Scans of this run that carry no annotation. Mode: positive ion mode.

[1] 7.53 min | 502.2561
-----
353.2875 / 5%
374.2664 / 20%
375.2672 / 10%
434.2870 / 100%
435.2890 / 37%
436.2940 / 6%
499.3526 / 4%
-----

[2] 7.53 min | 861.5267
-----
434.2854 / 9%
447.3053 / 4%
448.3089 / 7%
450.2614 / 100%
451.2639 / 40%
452.2630 / 16%
-----

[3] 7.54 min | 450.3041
-----
123.1154 / 51%
125.0575 / 51%
143.0742 / 90%
175.1581 / 54%
258.1692 / 55%
312.1913 / 43%
401.2690 / 83%
431.2864 / 100%
431.7859 / 44%
448.2992 / 80%
-----

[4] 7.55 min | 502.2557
-----
374.2663 / 28%
375.2601 / 4%
434.2880 / 100%
435.2894 / 28%
436.2905 / 8%
-----

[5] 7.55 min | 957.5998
-----
280.1573 / 9%
388.2625 / 10%
434.2867 / 32%
490.3130 / 100%
491.3258 / 22%
492.3121 / 10%
544.3272 / 10%
546.3094 / 13%
548.3181 / 16%
550.2654 / 9%
-----

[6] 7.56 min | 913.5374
-----
434.2892 / 100%
435.2913 / 29%
436.2921 / 5%
502.2746 / 21%
503.2793 / 9%
845.5825 / 10%
846.5893 / 5%
-----

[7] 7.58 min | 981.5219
-----
434.2876 / 100%
435.2938 / 37%
436.2887 / 9%
570.2645 / 7%
845.5826 / 16%
847.5964 / 4%
-----

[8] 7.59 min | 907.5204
-----
352.2854 / 12%
412.3046 / 8%
434.2878 / 100%
435.2888 / 10%
436.2371 / 7%
450.2490 / 6%
492.2952 / 13%
496.2570 / 11%
502.2744 / 20%
845.5895 / 13%
-----

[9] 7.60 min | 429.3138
-----
144.1037 / 18%
352.2863 / 48%
362.1997 / 22%
371.2577 / 100%
371.7625 / 40%
374.2673 / 19%
380.2630 / 38%
380.7636 / 19%
401.2688 / 55%
401.7694 / 29%
-----

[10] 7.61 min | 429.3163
-----
352.2857 / 51%
362.1977 / 13%
371.2576 / 100%
371.7605 / 32%
380.2112 / 10%
380.2613 / 42%
380.7655 / 25%
401.2657 / 60%
401.7667 / 30%
410.2701 / 13%
-----

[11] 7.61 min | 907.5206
-----
352.2886 / 10%
412.3035 / 6%
434.2888 / 100%
435.2917 / 13%
450.2519 / 8%
492.2957 / 23%
493.2986 / 13%
496.2644 / 11%
502.2756 / 30%
845.5845 / 6%
-----

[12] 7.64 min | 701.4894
-----
134.1195 / 40%
293.2548 / 71%
337.2600 / 38%
351.2829 / 51%
371.1548 / 42%
374.2698 / 71%
427.2098 / 66%
430.9105 / 51%
434.2871 / 100%
435.2821 / 59%
-----

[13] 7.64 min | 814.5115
-----
374.2646 / 17%
375.2750 / 4%
403.2451 / 69%
404.2471 / 24%
406.2562 / 5%
434.2873 / 100%
435.2896 / 24%
436.2897 / 6%
-----

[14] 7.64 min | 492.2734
-----
328.2275 / 23%
329.2303 / 34%
345.2365 / 20%
346.2560 / 27%
380.2049 / 21%
432.2739 / 100%
433.2714 / 55%
434.2892 / 63%
475.3083 / 29%
490.3093 / 98%
-----

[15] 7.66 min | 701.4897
-----
208.1863 / 77%
226.9469 / 97%
281.9803 / 84%
293.2489 / 86%
299.1621 / 78%
387.7489 / 78%
434.2834 / 83%
462.3860 / 95%
512.8152 / 100%
545.2689 / 77%
-----

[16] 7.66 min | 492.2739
-----
149.0643 / 15%
154.1298 / 16%
230.1151 / 16%
310.1267 / 16%
331.2518 / 17%
391.3102 / 17%
432.2682 / 100%
433.2762 / 43%
434.2772 / 29%
490.3216 / 47%
-----

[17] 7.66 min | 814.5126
-----
143.0941 / 4%
374.2640 / 13%
403.2453 / 75%
404.2490 / 14%
405.2476 / 6%
434.2873 / 100%
435.2898 / 29%
435.3474 / 5%
436.2901 / 5%
811.5369 / 4%
-----

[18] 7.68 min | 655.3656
-----
306.1378 / 56%
325.2743 / 77%
336.2540 / 80%
372.2526 / 72%
374.2631 / 100%
390.2666 / 96%
391.2399 / 75%
403.2498 / 74%
458.6977 / 58%
589.2769 / 57%
-----

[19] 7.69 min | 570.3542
-----
119.0880 / 100%
179.1792 / 75%
306.1329 / 72%
376.2710 / 72%
444.8200 / 72%
446.2898 / 78%
465.2744 / 84%
495.2895 / 72%
525.1206 / 72%
538.0096 / 72%
-----

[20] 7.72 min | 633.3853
-----
142.0872 / 18%
144.1046 / 15%
149.1372 / 7%
179.1819 / 17%
193.1756 / 7%
330.1607 / 9%
350.2710 / 100%
351.2719 / 29%
563.1881 / 7%
630.3927 / 7%
-----

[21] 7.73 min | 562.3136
-----
142.0858 / 62%
255.1220 / 70%
334.1587 / 64%
350.2705 / 75%
351.2706 / 60%
352.1702 / 100%
353.1746 / 59%
402.7428 / 48%
559.3809 / 53%
560.3770 / 47%
-----

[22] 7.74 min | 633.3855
-----
138.1144 / 9%
142.0864 / 20%
226.9533 / 17%
306.1188 / 10%
350.2677 / 100%
351.2724 / 18%
427.2228 / 14%
430.9055 / 11%
562.3577 / 12%
630.3737 / 10%
-----

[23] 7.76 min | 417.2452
-----
162.0692 / 85%
203.1819 / 80%
205.1120 / 72%
239.0952 / 91%
264.2773 / 74%
295.2046 / 100%
330.1342 / 83%
346.7086 / 94%
359.2164 / 94%
415.2308 / 82%
-----

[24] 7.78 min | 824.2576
-----
417.2690 / 25%
490.3091 / 17%
668.2020 / 14%
770.3017 / 13%
788.3112 / 100%
789.3121 / 46%
790.3162 / 55%
791.3007 / 16%
792.3030 / 11%
820.4241 / 11%
-----

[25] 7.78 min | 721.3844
-----
364.2576 / 40%
480.3540 / 54%
539.3713 / 99%
599.3920 / 67%
600.3885 / 39%
659.4055 / 76%
661.3985 / 100%
662.3900 / 43%
678.4185 / 40%
713.4203 / 39%
-----

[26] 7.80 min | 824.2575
-----
417.2596 / 36%
546.2265 / 10%
632.2403 / 13%
633.2490 / 13%
770.2974 / 19%
788.3116 / 100%
789.3138 / 47%
790.3091 / 54%
791.3097 / 16%
792.3123 / 12%
-----

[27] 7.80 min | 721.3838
-----
361.1901 / 57%
388.2503 / 77%
399.2615 / 67%
539.3605 / 82%
540.3807 / 60%
599.3888 / 93%
600.3925 / 78%
659.4105 / 100%
661.3958 / 81%
671.9397 / 56%
-----

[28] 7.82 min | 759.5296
-----
131.0865 / 59%
142.0915 / 65%
292.1969 / 55%
366.2654 / 100%
375.8536 / 57%
417.2694 / 79%
417.6544 / 65%
519.3865 / 59%
649.9218 / 56%
722.9481 / 58%
-----

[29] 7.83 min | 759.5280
-----
320.1071 / 56%
331.2475 / 61%
337.1502 / 55%
350.2631 / 100%
424.8947 / 64%
614.4042 / 61%
670.2379 / 54%
755.4825 / 75%
756.4757 / 60%
757.4306 / 76%
-----

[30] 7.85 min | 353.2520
-----
142.0856 / 71%
144.1010 / 25%
155.0569 / 27%
217.1970 / 23%
220.1035 / 25%
235.1362 / 24%
280.2615 / 23%
295.1897 / 25%
336.2509 / 100%
351.1817 / 23%
-----

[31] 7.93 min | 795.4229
-----
155.0848 / 26%
155.1047 / 29%
234.8109 / 23%
279.1380 / 24%
375.2505 / 25%
599.3843 / 25%
723.5010 / 49%
724.5110 / 39%
759.4827 / 100%
761.4606 / 22%
-----

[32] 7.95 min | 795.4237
-----
109.0672 / 22%
226.9525 / 34%
228.1191 / 36%
448.2594 / 26%
723.4943 / 100%
724.4952 / 26%
759.4835 / 77%
760.4865 / 44%
761.4726 / 28%
793.4454 / 22%
-----

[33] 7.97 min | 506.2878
-----
143.0896 / 15%
252.0955 / 14%
255.2197 / 17%
281.0393 / 17%
390.2588 / 18%
446.2910 / 100%
447.2846 / 34%
481.7115 / 19%
503.3153 / 27%
504.3263 / 35%
-----

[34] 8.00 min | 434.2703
-----
135.1193 / 77%
161.0905 / 71%
218.2018 / 71%
241.2132 / 75%
349.8756 / 81%
374.2654 / 100%
390.2644 / 78%
415.3589 / 91%
431.3658 / 78%
432.7512 / 74%
-----

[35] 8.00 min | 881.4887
-----
142.0869 / 55%
276.0883 / 71%
342.1523 / 58%
488.8944 / 55%
525.3939 / 88%
530.3509 / 63%
596.3533 / 62%
808.8171 / 60%
809.4955 / 100%
879.1412 / 62%
-----

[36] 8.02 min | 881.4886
-----
366.2083 / 28%
384.2119 / 43%
451.2604 / 29%
469.2708 / 50%
696.4197 / 100%
697.4234 / 57%
698.4140 / 29%
809.5100 / 34%
810.4860 / 41%
810.5253 / 36%
-----

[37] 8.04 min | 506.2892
-----
418.2490 / 10%
425.3110 / 12%
446.2869 / 100%
447.2899 / 46%
448.2879 / 10%
490.3576 / 10%
502.3087 / 11%
503.3186 / 10%
503.8329 / 11%
504.3216 / 15%
-----

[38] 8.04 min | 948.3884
-----
747.3288 / 47%
848.3403 / 51%
868.4178 / 47%
882.5254 / 51%
886.4234 / 40%
887.4196 / 51%
904.3792 / 41%
930.4082 / 100%
931.4120 / 40%
946.4119 / 38%
-----

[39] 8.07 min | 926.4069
-----
409.1976 / 74%
553.2291 / 77%
689.3224 / 77%
707.3245 / 82%
794.3202 / 73%
826.3575 / 77%
876.4064 / 87%
878.4152 / 69%
908.4265 / 100%
909.4332 / 90%
-----

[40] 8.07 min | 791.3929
-----
157.1007 / 79%
195.1413 / 61%
221.0973 / 58%
226.9524 / 87%
285.1700 / 100%
306.1259 / 72%
439.1651 / 77%
481.2355 / 65%
483.2583 / 63%
788.4863 / 66%
-----

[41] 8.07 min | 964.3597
-----
142.0948 / 76%
226.9496 / 100%
236.0931 / 74%
303.1154 / 73%
320.2185 / 74%
355.2100 / 93%
398.2758 / 70%
506.3019 / 89%
587.3707 / 74%
734.4152 / 71%
-----

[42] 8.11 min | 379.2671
-----
119.0531 / 39%
142.0869 / 64%
149.1396 / 41%
221.1532 / 42%
226.9631 / 43%
280.1591 / 43%
339.2729 / 47%
376.2446 / 97%
377.2491 / 100%
377.3126 / 46%
-----

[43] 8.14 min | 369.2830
-----
141.1328 / 19%
210.1891 / 16%
263.1334 / 16%
296.2547 / 19%
331.2772 / 17%
349.7118 / 23%
350.2668 / 100%
351.2673 / 44%
366.2390 / 18%
367.1762 / 18%
-----

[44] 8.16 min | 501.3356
-----
158.9762 / 64%
250.1031 / 100%
362.9208 / 89%
425.3087 / 74%
434.2912 / 89%
441.2430 / 87%
456.7177 / 59%
481.3875 / 56%
498.3362 / 63%
499.3349 / 80%
-----

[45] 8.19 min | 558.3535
-----
95.0871 / 26%
181.0934 / 26%
306.1294 / 59%
309.2830 / 33%
364.2236 / 26%
374.2617 / 43%
375.2708 / 37%
390.2646 / 100%
391.2644 / 26%
526.1917 / 28%
-----

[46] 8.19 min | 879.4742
-----
123.0476 / 60%
144.1049 / 64%
247.0193 / 58%
462.3200 / 61%
518.1631 / 54%
694.3969 / 60%
695.4033 / 100%
807.4695 / 91%
808.0865 / 61%
808.9690 / 56%
-----

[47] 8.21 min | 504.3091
-----
176.0692 / 19%
237.1082 / 8%
250.1037 / 7%
280.1499 / 41%
281.1533 / 10%
334.1560 / 7%
424.3144 / 9%
501.3547 / 100%
502.3116 / 19%
502.3582 / 80%
-----

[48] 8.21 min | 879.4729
-----
164.1193 / 42%
382.2128 / 37%
467.2576 / 55%
478.3019 / 44%
504.3251 / 100%
576.3943 / 35%
694.3990 / 48%
695.3976 / 52%
807.4686 / 37%
877.5449 / 41%
-----

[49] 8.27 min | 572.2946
-----
280.1511 / 34%
344.1125 / 9%
366.2692 / 8%
390.2599 / 10%
485.3503 / 8%
504.3276 / 100%
505.3329 / 27%
555.8981 / 11%
569.3329 / 13%
570.3493 / 14%
-----

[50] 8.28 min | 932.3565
-----
504.3293 / 100%
505.3315 / 35%
657.2507 / 58%
731.2977 / 64%
831.3347 / 53%
832.3105 / 75%
832.3737 / 38%
870.3887 / 50%
902.3658 / 34%
930.3500 / 37%
-----

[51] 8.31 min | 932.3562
-----
504.3281 / 51%
731.2960 / 65%
831.3324 / 44%
832.3112 / 49%
870.4018 / 69%
871.3978 / 81%
872.3943 / 45%
900.3608 / 100%
914.3845 / 63%
916.3885 / 72%
-----

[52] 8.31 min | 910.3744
-----
392.0899 / 63%
460.1548 / 100%
487.1646 / 72%
492.1790 / 80%
494.1910 / 67%
537.1970 / 89%
559.1809 / 91%
560.1793 / 65%
740.2587 / 100%
860.3834 / 73%
-----

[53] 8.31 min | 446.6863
-----
164.1478 / 83%
197.2257 / 92%
219.0874 / 76%
253.1707 / 75%
264.8729 / 100%
306.2100 / 88%
321.1450 / 76%
365.1514 / 78%
402.1286 / 80%
444.2958 / 92%
-----

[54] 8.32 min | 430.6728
-----
109.1025 / 54%
175.0968 / 45%
226.9552 / 53%
300.9236 / 51%
305.1327 / 52%
311.2924 / 52%
325.7032 / 58%
374.2638 / 100%
415.2559 / 53%
416.2701 / 48%
-----

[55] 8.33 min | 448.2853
-----
133.1013 / 70%
170.8576 / 63%
188.1435 / 62%
243.9511 / 90%
306.2076 / 100%
382.8372 / 66%
388.2789 / 68%
390.3083 / 73%
415.3454 / 68%
428.3802 / 76%
-----

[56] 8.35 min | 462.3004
-----
140.1840 / 41%
166.1214 / 43%
210.1612 / 38%
280.2200 / 74%
309.3441 / 66%
374.3409 / 65%
389.3079 / 39%
390.3477 / 100%
391.3509 / 74%
460.4477 / 56%
-----

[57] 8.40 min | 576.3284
-----
176.0673 / 24%
255.1188 / 36%
256.1225 / 6%
308.1369 / 11%
309.1339 / 15%
350.1599 / 9%
352.1732 / 100%
353.1698 / 16%
354.1700 / 11%
574.3585 / 8%
-----

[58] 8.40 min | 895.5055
-----
133.0939 / 33%
177.2240 / 34%
337.2674 / 33%
448.2938 / 48%
553.3207 / 37%
696.4130 / 62%
697.4232 / 32%
824.5278 / 39%
825.5129 / 43%
893.5747 / 100%
-----

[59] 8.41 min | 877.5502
-----
135.0058 / 73%
156.0970 / 80%
294.2612 / 87%
309.2835 / 72%
317.2389 / 70%
318.1420 / 73%
350.2732 / 97%
516.0951 / 82%
834.5978 / 86%
874.5547 / 100%
-----

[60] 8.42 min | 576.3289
-----
176.0693 / 28%
177.0758 / 5%
255.1203 / 59%
256.1225 / 8%
309.1289 / 11%
344.2159 / 7%
350.1563 / 5%
352.1730 / 100%
353.1746 / 21%
476.3071 / 5%
-----

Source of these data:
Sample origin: Cyanobacteria
MS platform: maXis
Preparation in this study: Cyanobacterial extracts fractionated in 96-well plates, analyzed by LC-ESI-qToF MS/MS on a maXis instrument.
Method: LC-ESI-qToF MS/MS, maXis
Study: Cyanobacteria
